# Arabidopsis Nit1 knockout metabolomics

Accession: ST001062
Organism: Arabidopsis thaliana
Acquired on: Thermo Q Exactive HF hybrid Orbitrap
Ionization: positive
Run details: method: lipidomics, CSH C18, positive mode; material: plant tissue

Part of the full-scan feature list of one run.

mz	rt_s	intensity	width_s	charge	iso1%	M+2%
130.1615	426	3.8e5	13	-	-	-
146.0636	426	3.6e5	36	-	-	-
789.6166	427	2.4e6	3	1	60	20
1024.7596	427	1.3e6	3	1	57	34
746.6099	427	1.3e6	3	-	-	-
206.0896	427	1.2e6	60	-	-	-
798.6405	427	1.1e6	4	1	58	-
749.6233	427	1.1e6	4	1	52	13
281.1654	427	9.1e5	62	-	-	-
1029.7144	427	6.6e5	4	1	69	85
191.0707	427	5.9e5	4	-	-	-
575.5045	427	5.8e5	3	1	40	-
605.5128	427	5.0e5	3	1	57	-
317.1153	427	4.6e5	10	1	15	-
751.5644	427	4.2e5	3	1	50	-
447.8336	427	3.2e5	3	1	22	-
1051.6960	427	3.2e5	3	1	76	-
803.5972	427	8.0e5	3	1	49	53
411.7862	427	5.4e5	3	2	58	-
180.1597	427	3.0e5	17	-	-	-
247.1669	428	6.1e5	61	1	11	-
216.9230	428	4.7e5	7	-	-	-
226.9516	429	5.6e5	7	-	-	-
214.0708	429	3.5e5	4	-	-	-
747.6815	429	3.1e5	3	1	39	-
236.0739	429	1.0e6	62	-	-	-
214.0317	429	3.4e5	7	-	-	-
845.6277	431	2.1e6	4	1	66	19
1057.7329	431	3.4e5	3	1	66	-
470.4363	431	1.5e6	4	1	34	-
730.6332	431	3.8e5	3	-	-	-
130.1616	431	3.2e5	5	-	-	-
214.1020	432	1.3e6	7	-	-	-
233.1125	432	5.6e5	39	-	-	-
448.8412	432	5.4e5	3	2	65	-
688.6227	432	5.2e5	3	1	50	-
242.1210	433	7.2e5	63	-	-	-
840.6725	433	3.0e6	4	1	51	16
787.6006	433	2.9e6	4	1	63	-
666.6400	433	1.7e6	3	1	45	-
708.6509	433	1.1e6	3	1	37	-
640.6239	433	8.1e5	3	1	46	-
765.6165	433	7.8e5	3	1	75	-
704.6168	433	7.7e5	3	1	65	-
426.3035	433	5.2e5	4	-	-	-
383.3676	433	4.2e5	4	-	-	-
897.6787	433	3.2e5	2	-	-	-
852.6488	434	1.2e6	3	1	64	-
951.5139	434	4.2e5	1	-	-	-
808.5482	434	3.7e5	4	-	-	-
848.6134	434	4.6e5	4	-	-	-
813.5647	434	4.1e5	7	-	-	-
854.7107	434	4.1e5	2	-	-	-
593.2764	435	7.9e5	4	-	-	-
904.9246	435	7.7e5	3	-	-	-
873.0453	435	4.7e5	2	-	-	-
870.5645	435	1.1e6	4	-	-	-
812.5581	435	9.9e5	5	-	-	-
841.9286	435	7.6e5	3	-	-	-
218.6423	435	3.3e5	5	-	-	-
856.5494	436	1.2e6	5	1	65	-
304.2081	436	9.3e5	5	-	-	-
910.5308	436	5.9e5	5	-	-	-
425.8020	437	8.8e5	8	-	-	-
840.9538	437	5.4e5	3	-	-	-
871.4178	437	1.7e6	2	-	-	-
828.6909	437	1.4e6	4	1	40	-
909.5282	437	1.1e6	2	-	-	-
864.5210	437	9.6e5	2	-	-	-
871.1111	437	8.7e5	2	3	244	-
878.7149	437	7.4e5	3	-	-	-
684.6424	437	6.5e5	3	-	-	-
872.1176	437	5.3e5	4	-	-	-
978.7538	437	5.1e5	3	-	-	-
426.3037	438	7.1e5	2	-	-	-
850.5982	438	5.8e5	4	1	45	-
279.1521	439	5.5e5	9	-	-	-
951.5151	439	3.5e5	2	-	-	-
214.0709	440	5.5e5	2	-	-	-
704.6166	440	4.4e5	4	-	-	-
840.6468	440	6.9e5	3	1	53	-
720.6307	440	3.6e5	2	-	-	-
214.1019	441	1.2e6	4	-	-	-
198.1771	441	3.2e5	5	-	-	-
436.3429	441	3.0e5	6	-	-	-
214.0804	441	1.8e6	9	-	-	-
214.0743	441	6.0e5	7	-	-	-
226.9516	441	4.4e5	3	-	-	-
317.1154	441	3.6e5	7	-	-	-
214.1452	441	3.4e5	4	-	-	-
279.1457	441	3.3e5	4	-	-	-
216.9231	441	3.2e5	4	-	-	-
920.7173	442	7.5e5	4	1	65	-
810.6764	442	3.8e5	4	1	56	-
323.1972	442	3.5e5	6	-	-	-
787.6014	442	3.3e6	5	1	50	16
898.7357	442	1.1e6	5	1	59	-
721.5970	442	9.9e5	4	1	44	-
901.5482	442	9.0e5	3	1	68	-
414.2703	442	4.4e5	6	-	-	-
595.6511	443	5.3e5	3	1	56	-
814.6331	443	9.1e5	4	1	44	17
409.3834	444	8.2e5	5	1	33	-
395.3678	444	3.4e5	3	-	-	-
859.6439	444	3.2e6	3	1	66	21
694.6151	444	6.7e5	3	1	38	-
765.6174	444	5.8e5	4	1	67	-
608.5416	444	3.5e5	2	-	-	-
710.6669	444	2.9e6	3	1	49	12
883.2518	444	4.0e5	3	1	78	-
397.3835	445	2.1e6	4	1	36	-
894.0279	445	6.0e5	5	-	-	-
819.6282	445	3.2e5	2	1	67	-
895.0317	445	6.1e5	4	-	-	-
839.2373	445	4.7e5	4	-	-	-
814.6723	446	1.7e6	4	1	59	15
214.1019	446	1.4e6	37	-	-	-
519.4783	446	6.9e5	3	-	-	-
208.0568	446	4.5e5	4	-	-	-
208.3070	446	3.6e5	4	2	32	-
208.5566	446	3.3e5	3	-	-	-
325.2208	446	3.2e5	3	-	-	-
859.2526	446	5.8e5	4	-	-	-
635.5018	446	4.2e5	5	-	-	-
304.2084	446	4.1e5	4	-	-	-
217.8965	447	3.3e6	3	2	16	-
218.1403	447	3.3e6	3	-	-	-
808.5495	447	2.3e6	3	1	48	14
218.1471	447	1.9e6	3	-	-	-
597.5459	447	1.8e6	3	1	41	-
341.3055	447	1.6e6	3	1	13	-
313.2739	447	1.6e6	3	1	25	-
838.2379	447	1.2e6	4	-	-	-
593.2765	447	1.1e6	3	-	-	-
909.5289	447	7.6e5	4	1	58	-
856.5493	447	7.1e5	2	1	71	-
642.6049	447	6.4e5	4	-	-	-
840.9853	447	5.5e5	2	-	-	-
643.6074	447	4.4e5	2	-	-	-
870.5665	447	4.2e5	4	-	-	-
153.6405	447	4.1e5	2	-	-	-
674.6095	447	4.0e5	3	-	-	-
663.4538	447	3.9e5	2	-	-	-
404.7784	447	3.1e5	4	-	-	-
613.5723	447	1.4e6	3	-	-	-
630.5983	447	7.2e5	2	1	52	-
573.4885	448	6.4e5	3	1	46	-
784.6594	448	2.6e6	5	1	46	-
1000.7589	448	1.3e6	3	1	55	32
961.5447	448	3.1e5	4	-	-	-
681.6042	448	6.1e5	4	1	62	-
951.5155	448	3.7e5	2	-	-	-
135.0839	448	3.2e5	2	-	-	-
716.6410	449	2.0e6	4	1	43	11
721.5966	449	3.2e6	5	1	45	10
1026.7757	449	1.8e6	3	1	61	28
870.6962	449	1.3e6	4	-	-	-
575.5044	449	1.2e6	3	1	33	-
786.6688	449	3.8e5	3	-	-	-
1031.7303	450	5.5e5	4	-	-	-
214.0709	450	4.0e5	11	-	-	-
130.1615	450	3.6e5	11	-	-	-
789.6150	450	5.4e5	5	1	75	-
640.5885	451	7.3e5	4	1	50	-
519.4780	451	2.1e6	4	1	37	8
214.1464	451	3.3e5	7	-	-	-
645.5440	452	7.2e5	7	-	-	-
541.4598	452	5.2e5	4	1	45	-
647.4600	452	3.0e6	4	1	43	9
620.5773	452	1.7e6	4	1	53	13
692.6565	452	7.8e5	3	1	56	18
714.6385	452	6.6e5	4	1	48	-
802.6337	453	3.8e5	3	1	56	-
595.4733	453	3.4e5	3	1	41	-
688.6229	453	2.7e6	4	1	55	15
680.5991	453	1.0e6	4	1	61	-
149.0185	453	4.4e5	3	1	18	-
666.6406	454	3.8e6	4	1	49	12
879.7106	454	3.8e5	4	-	-	-
214.0327	455	3.9e5	8	-	-	-
744.5939	455	3.6e5	5	1	72	-
214.1090	455	3.0e5	9	-	-	-
878.7067	455	8.3e5	5	-	-	-
856.7252	456	4.8e5	5	1	54	-
323.1971	456	4.0e5	29	-	-	-
226.9516	457	6.6e5	10	-	-	-
413.2668	457	3.2e6	8	1	24	4
324.2173	457	1.6e6	25	-	-	-
780.6303	457	1.1e6	6	1	49	-
785.5856	457	6.0e5	4	1	59	-
436.3425	457	5.5e5	9	-	-	-
317.1153	457	5.4e5	10	1	12	-
216.9231	457	5.4e5	10	-	-	-
706.6333	457	4.3e5	3	-	-	-
684.6517	457	3.9e5	4	-	-	-
371.2409	457	3.6e5	10	-	-	-
821.6265	457	3.2e5	3	-	-	-
847.6437	459	2.7e6	4	1	63	17
854.6642	459	1.7e6	5	1	55	13
876.6468	459	5.9e5	3	1	57	12
671.5592	459	4.1e5	4	1	59	-
675.5698	459	3.9e5	2	1	47	-
635.5773	459	3.5e5	4	-	-	-
666.6046	460	4.1e5	5	1	53	-
842.6883	460	2.0e6	5	1	59	-
653.5877	460	3.9e5	4	1	42	-
383.3677	460	3.7e5	5	1	22	-
716.6410	461	6.7e5	3	1	54	-
670.6146	461	5.8e5	4	1	42	-
413.8017	461	5.5e5	7	2	49	-
861.5717	461	3.1e5	3	-	-	-
200.0740	461	9.2e5	263	-	-	-
587.5045	461	4.4e5	5	1	39	-
194.1214	461	3.5e5	21	-	-	-
151.0756	462	2.6e6	2	1	10	-
872.6178	462	1.1e6	4	1	47	16
192.1631	462	1.1e6	3	2	12	-
558.5254	462	7.4e5	3	1	40	-
192.1688	462	7.0e5	3	-	-	-
899.6054	462	6.6e5	3	1	65	26
192.4139	462	6.1e5	3	-	-	-
425.3783	462	6.0e5	4	-	-	-
479.3931	462	5.4e5	4	1	13	-
407.3676	462	5.4e5	4	1	19	-
191.1068	462	4.5e5	2	-	-	-
167.0342	462	4.1e5	8	-	-	-
492.4057	462	4.1e5	3	1	19	-
341.3207	462	3.9e5	2	-	-	-
192.4195	462	3.7e5	3	-	-	-
207.1585	462	3.6e5	3	-	-	-
425.8019	462	3.5e5	3	-	-	-
773.2753	462	3.4e5	3	-	-	-
177.1641	462	3.3e5	2	-	-	-
121.0286	462	3.1e5	8	-	-	-
774.2738	462	3.0e5	3	-	-	-
908.7174	462	1.4e6	3	1	56	19
789.5950	462	1.3e6	4	1	48	23
886.7360	462	1.1e6	3	1	63	-
522.5616	462	8.1e5	3	1	50	-
766.6520	462	7.5e5	4	1	74	-
550.4177	462	5.8e5	3	1	51	-
772.2742	462	5.1e5	3	3	101	-
785.5532	462	4.8e5	3	-	-	-
769.4894	462	4.2e5	5	1	55	-
750.6306	462	4.1e5	6	-	-	-
546.5260	463	5.1e5	3	1	36	-
214.0704	463	3.3e5	2	-	-	-
613.5719	464	1.6e6	4	1	49	-
409.3835	464	1.5e6	3	1	38	-
630.5983	464	9.2e5	3	-	-	-
882.0289	464	6.1e5	4	2	96	-
892.2453	464	5.1e5	3	1	70	45
448.8411	465	3.8e5	3	2	74	-
653.5641	465	9.3e5	4	1	54	-
130.1614	465	3.6e5	11	-	-	-
633.5439	466	1.5e6	3	1	46	10
628.5885	466	5.7e5	4	1	42	-
593.5512	466	4.6e5	3	1	45	-
308.2077	466	4.2e5	30	-	-	-
214.0708	466	3.7e5	6	-	-	-
646.5932	467	8.5e5	4	1	42	-
785.5538	467	5.3e5	7	1	36	-
214.0345	468	3.2e5	10	-	-	-
784.5500	468	1.4e6	6	-	-	-
226.9516	468	5.8e5	7	-	-	-
722.6465	468	5.4e5	3	1	50	-
727.6013	468	4.3e5	3	1	43	-
835.6438	469	2.3e6	5	1	54	20
534.4226	469	4.7e5	6	-	-	-
216.9231	469	4.1e5	7	-	-	-
830.6887	471	1.5e6	4	1	57	-
395.3679	471	5.3e5	5	1	26	-
783.6493	471	6.5e5	4	-	-	-
787.6008	471	4.3e5	3	1	47	-
864.6688	471	4.2e5	4	-	-	-
575.5045	472	8.2e5	3	1	54	-
877.6332	472	3.8e5	4	1	54	-
194.1215	473	4.7e5	6	-	-	-
397.3835	473	3.5e6	3	1	32	4
710.6670	473	2.5e6	3	1	46	14
597.4889	473	1.6e6	2	1	42	-
595.4731	473	1.4e6	3	1	49	-
690.6387	473	1.4e6	3	1	50	-
1002.7748	473	1.4e6	3	1	65	24
854.6651	473	1.3e6	3	1	54	-
782.6459	473	1.3e6	4	-	-	-
680.6567	473	1.1e6	2	1	44	-
209.0811	473	1.1e6	4	1	12	-
747.6085	473	9.2e5	3	1	46	-
191.0707	473	9.0e5	10	-	-	-
732.6490	473	8.9e5	3	1	44	-
1007.7304	473	5.8e5	4	1	61	-
769.4874	473	5.8e5	4	1	40	-
1032.8411	473	5.4e5	3	1	93	24
586.5934	473	5.1e5	2	1	36	-
536.4388	473	5.1e5	4	-	-	-
663.4546	473	4.5e5	2	-	-	-
338.3422	473	4.4e5	4	-	-	-
702.6388	473	3.7e5	3	1	20	-
537.4426	473	3.6e5	4	-	-	-
425.2900	473	3.6e5	3	-	-	-
218.1211	473	3.5e5	27	-	-	-
876.6480	473	3.3e5	2	-	-	-
551.5559	473	3.1e5	2	-	-	-
765.6182	473	3.1e5	3	1	23	-
846.6960	474	4.9e5	2	1	67	-
813.5698	474	3.7e5	3	1	57	-
279.1455	474	3.6e5	17	-	-	-
878.7067	474	3.5e5	3	1	55	-
896.6745	474	3.8e5	4	1	46	-
214.0320	474	3.5e5	15	-	-	-
247.1669	476	6.4e5	93	-	-	-
784.6617	476	8.1e5	4	1	47	-
961.2698	476	6.4e5	3	-	-	-
891.2406	476	4.8e5	3	-	-	-
893.2359	476	4.7e5	3	1	48	-
304.2105	476	3.4e5	5	-	-	-
957.2727	477	2.5e6	3	1	90	71
226.5610	477	1.5e6	3	-	-	-
226.8111	477	1.3e6	3	-	-	-
227.0606	477	1.1e6	3	2	24	-
226.5683	477	9.6e5	3	-	-	-
226.8184	477	8.6e5	3	2	47	-
227.0680	477	8.0e5	3	-	-	-
789.6178	477	7.9e5	3	1	65	-
227.3105	477	6.8e5	3	-	-	-
908.1529	477	6.6e5	3	-	-	-
892.2399	477	4.4e5	4	-	-	-
977.3401	477	3.3e5	3	1	80	-
907.3667	477	9.6e5	3	-	-	-
908.3649	477	9.1e5	3	-	-	-
226.9516	477	6.8e5	7	-	-	-
413.2669	477	3.3e6	7	1	27	-
933.2727	477	1.7e6	3	1	76	65
216.9231	477	6.5e5	7	-	-	-
317.1154	477	6.4e5	7	-	-	-
436.3427	477	5.7e5	6	-	-	-
907.3970	477	4.5e5	3	1	77	-
922.5647	477	4.2e5	3	-	-	-
214.0705	477	3.4e5	8	-	-	-
766.6523	477	3.3e5	6	-	-	-
218.9201	477	3.1e5	3	-	-	-
494.5303	477	3.1e5	2	-	-	-
1037.7946	478	4.3e5	5	1	100	-
842.6652	480	5.7e5	3	1	48	-
922.7335	481	2.4e6	4	1	60	20
900.7515	481	1.9e6	6	1	57	-
878.5210	481	6.1e5	5	-	-	-
623.6826	481	7.2e5	4	1	40	-
558.5595	481	5.0e5	3	1	33	-
738.6987	481	3.3e5	5	-	-	-
880.5232	481	3.1e5	3	-	-	-
214.1055	482	5.3e5	2	-	-	-
214.1482	482	3.6e5	15	-	-	-
214.1021	482	1.6e6	33	-	-	-
879.0220	482	9.1e5	5	2	83	-
867.6490	482	6.8e5	3	1	60	-
135.0840	482	3.1e5	27	-	-	-
722.6465	483	6.0e5	5	1	52	-
279.1415	483	3.6e5	6	-	-	-
862.6935	483	1.8e6	4	1	65	22
784.6620	483	8.9e5	3	1	50	-
409.3835	483	5.7e5	4	-	-	-
902.7580	483	3.6e5	5	-	-	-
214.0347	483	3.1e5	7	-	-	-
663.5337	484	2.4e6	4	1	40	-
819.6276	484	2.4e6	5	1	68	21
383.3679	484	1.7e6	4	1	31	-
160.6480	484	1.5e6	3	-	-	-
715.5474	484	1.1e6	5	-	-	-
823.6432	484	1.0e6	6	-	-	-
160.6523	484	9.0e5	3	-	-	-
151.8888	484	8.6e5	3	-	-	-
160.8988	484	6.2e5	3	-	-	-
197.0811	484	5.7e5	3	-	-	-
712.6820	484	5.6e5	3	1	37	-
161.8868	484	5.1e5	4	-	-	-
830.6882	484	3.8e5	3	1	73	-
160.9030	484	3.8e5	3	-	-	-
1195.8197	484	3.7e5	2	2	91	-
161.8910	484	3.2e5	4	-	-	-
706.5222	484	3.2e5	6	-	-	-
670.6379	485	1.8e6	5	1	51	-
883.0374	485	1.1e6	3	2	128	-
669.6155	485	1.1e6	4	-	-	-
151.8927	485	5.0e5	3	-	-	-
152.1397	485	3.7e5	3	-	-	-
350.2547	486	1.0e6	119	-	-	-
716.5513	486	3.9e5	5	1	19	-
650.5693	486	6.6e5	5	-	-	-
824.6470	486	5.2e5	6	-	-	-
705.5189	487	6.7e5	6	-	-	-
749.6246	489	5.2e5	5	-	-	-
849.6597	489	4.4e5	4	1	58	-
708.6305	489	5.2e5	3	1	62	-
226.9517	490	6.5e5	7	-	-	-
830.6640	490	3.1e5	3	1	71	-
413.2670	490	2.8e6	5	-	-	-
214.1092	490	3.3e5	11	-	-	-
414.2704	491	7.5e5	5	1	23	-
